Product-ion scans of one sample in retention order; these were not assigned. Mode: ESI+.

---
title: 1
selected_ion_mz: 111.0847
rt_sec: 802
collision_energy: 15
masses: [70.0576, 98.9556, 100.9493, 111.0841]
heights: [0.39, 0.82, 0.43, 1.00]

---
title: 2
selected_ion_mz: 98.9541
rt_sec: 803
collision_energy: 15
masses: [84.4164]
heights: [1.00]

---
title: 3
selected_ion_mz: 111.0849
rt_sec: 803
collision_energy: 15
masses: [72.9309, 81.0367, 97.9425, 106.0426]
heights: [1.00, 0.13, 0.13, 0.42]

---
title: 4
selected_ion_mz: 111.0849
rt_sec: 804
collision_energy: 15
masses: [54.9208, 72.9309, 111.0847]
heights: [0.84, 1.00, 0.86]

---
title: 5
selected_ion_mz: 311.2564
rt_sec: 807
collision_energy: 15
masses: [95.0531, 111.0739, 125.8747, 133.0895, 145.9609, 148.0794, 156.8802, 159.0739, 160.0806, 161.0649, 169.0573, 176.0815, 178.0870, 179.9968, 193.1285, 202.0985, 209.0937, 214.1087, 215.0330, 215.0935, 227.0327, 227.1019, 231.0785, 236.0899, 250.8271, 251.1639, 311.2536, 311.2609]
heights: [0.14, 0.31, 0.13, 0.21, 0.13, 0.20, 0.14, 0.13, 0.34, 0.28, 0.13, 0.34, 0.41, 0.18, 0.14, 0.20, 0.14, 0.13, 0.16, 0.15, 0.16, 0.17, 0.44, 0.29, 0.25, 0.21, 1.00, 0.25]

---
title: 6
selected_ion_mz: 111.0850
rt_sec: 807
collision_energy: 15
masses: [98.9558, 103.7299, 106.1515, 111.0844]
heights: [0.76, 0.63, 0.63, 1.00]

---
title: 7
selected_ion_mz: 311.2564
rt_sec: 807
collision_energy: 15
masses: [79.9496, 85.0583, 85.0955, 92.0449, 103.9463, 105.9638, 117.0643, 129.8731, 131.0552, 165.0607, 170.0893, 170.9946, 190.9950, 195.0400, 199.0037, 201.1013, 211.1387, 213.8602, 215.1005, 219.1475, 221.8103, 237.0844, 247.0112, 252.0671, 280.1330, 293.2400, 307.7600, 311.2549]
heights: [0.15, 0.21, 0.13, 0.09, 0.11, 0.09, 0.10, 0.15, 0.12, 0.30, 0.27, 0.21, 0.10, 0.11, 0.18, 0.09, 0.09, 0.08, 0.08, 0.12, 0.16, 0.19, 0.10, 0.10, 0.21, 0.19, 0.23, 1.00]

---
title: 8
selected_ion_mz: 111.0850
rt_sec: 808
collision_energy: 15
masses: [76.9261, 100.9482, 102.9437, 111.0846]
heights: [0.67, 0.76, 0.65, 1.00]

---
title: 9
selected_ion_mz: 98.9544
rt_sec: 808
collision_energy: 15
masses: [71.9223, 83.6687]
heights: [0.86, 1.00]

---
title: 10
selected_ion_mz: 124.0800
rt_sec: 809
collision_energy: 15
masses: [65.0088, 68.0413, 77.0314]
heights: [0.50, 1.00, 0.37]

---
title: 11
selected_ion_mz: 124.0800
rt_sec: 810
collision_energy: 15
masses: [51.1082, 81.2007, 95.0538, 100.8115, 110.0649, 124.0818]
heights: [0.13, 0.36, 0.51, 0.41, 0.46, 1.00]

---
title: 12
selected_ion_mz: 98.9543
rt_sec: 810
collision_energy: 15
masses: [50.3799]
heights: [1.00]

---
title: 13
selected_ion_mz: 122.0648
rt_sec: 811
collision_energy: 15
masses: [110.0189, 110.0788, 122.0648]
heights: [0.83, 0.27, 1.00]

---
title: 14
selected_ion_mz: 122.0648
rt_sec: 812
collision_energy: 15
masses: [108.0482]
heights: [1.00]

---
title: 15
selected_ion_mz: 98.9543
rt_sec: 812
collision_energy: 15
masses: [51.5462, 75.9010, 82.7310, 88.5367, 93.6498]
heights: [0.26, 1.00, 0.30, 0.36, 0.59]

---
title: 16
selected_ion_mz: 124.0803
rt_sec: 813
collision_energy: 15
masses: [84.0725, 99.8482, 106.0578, 124.0799]
heights: [0.41, 0.23, 0.55, 1.00]

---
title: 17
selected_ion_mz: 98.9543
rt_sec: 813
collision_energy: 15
masses: [61.2938]
heights: [1.00]

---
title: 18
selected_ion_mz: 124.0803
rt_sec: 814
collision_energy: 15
masses: [64.0509, 124.0789]
heights: [0.13, 1.00]

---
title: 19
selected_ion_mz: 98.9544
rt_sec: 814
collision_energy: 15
masses: [71.0757, 77.9652]
heights: [0.72, 1.00]

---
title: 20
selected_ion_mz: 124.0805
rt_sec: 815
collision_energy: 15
masses: [83.0534, 87.8844, 96.9570, 124.0781]
heights: [0.18, 0.37, 0.24, 1.00]

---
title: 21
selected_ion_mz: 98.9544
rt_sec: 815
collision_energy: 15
masses: [65.5423]
heights: [1.00]

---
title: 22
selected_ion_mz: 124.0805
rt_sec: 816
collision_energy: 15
masses: [84.0484, 86.0881, 107.0533, 124.0795]
heights: [0.17, 0.13, 0.20, 1.00]

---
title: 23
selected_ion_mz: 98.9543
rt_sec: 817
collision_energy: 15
masses: [51.4737, 91.8605]
heights: [0.89, 1.00]

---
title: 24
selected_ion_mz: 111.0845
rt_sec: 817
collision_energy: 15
masses: [81.9308, 84.9376, 95.0553, 98.9541, 111.0867]
heights: [0.22, 0.08, 0.08, 0.11, 1.00]

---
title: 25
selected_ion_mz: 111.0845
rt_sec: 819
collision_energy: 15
masses: [70.0580, 81.9298, 98.9553, 111.0865]
heights: [0.84, 0.56, 0.36, 1.00]

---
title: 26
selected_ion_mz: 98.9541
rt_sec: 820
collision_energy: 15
masses: [55.5115]
heights: [1.00]

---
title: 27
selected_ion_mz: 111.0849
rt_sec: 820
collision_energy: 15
masses: [72.9310, 89.0335, 93.0386, 97.9473, 100.9509, 111.0841]
heights: [0.21, 0.35, 0.84, 0.47, 0.55, 1.00]

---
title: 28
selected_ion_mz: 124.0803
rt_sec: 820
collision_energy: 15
masses: [124.0813]
heights: [1.00]

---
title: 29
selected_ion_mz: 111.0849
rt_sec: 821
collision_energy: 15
masses: [76.9247, 81.9275]
heights: [1.00, 0.94]

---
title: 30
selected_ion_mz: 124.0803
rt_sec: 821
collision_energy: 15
masses: [76.8734, 110.0765, 124.0791]
heights: [0.17, 0.25, 1.00]

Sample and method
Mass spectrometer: Waters SYNAPT G2-S
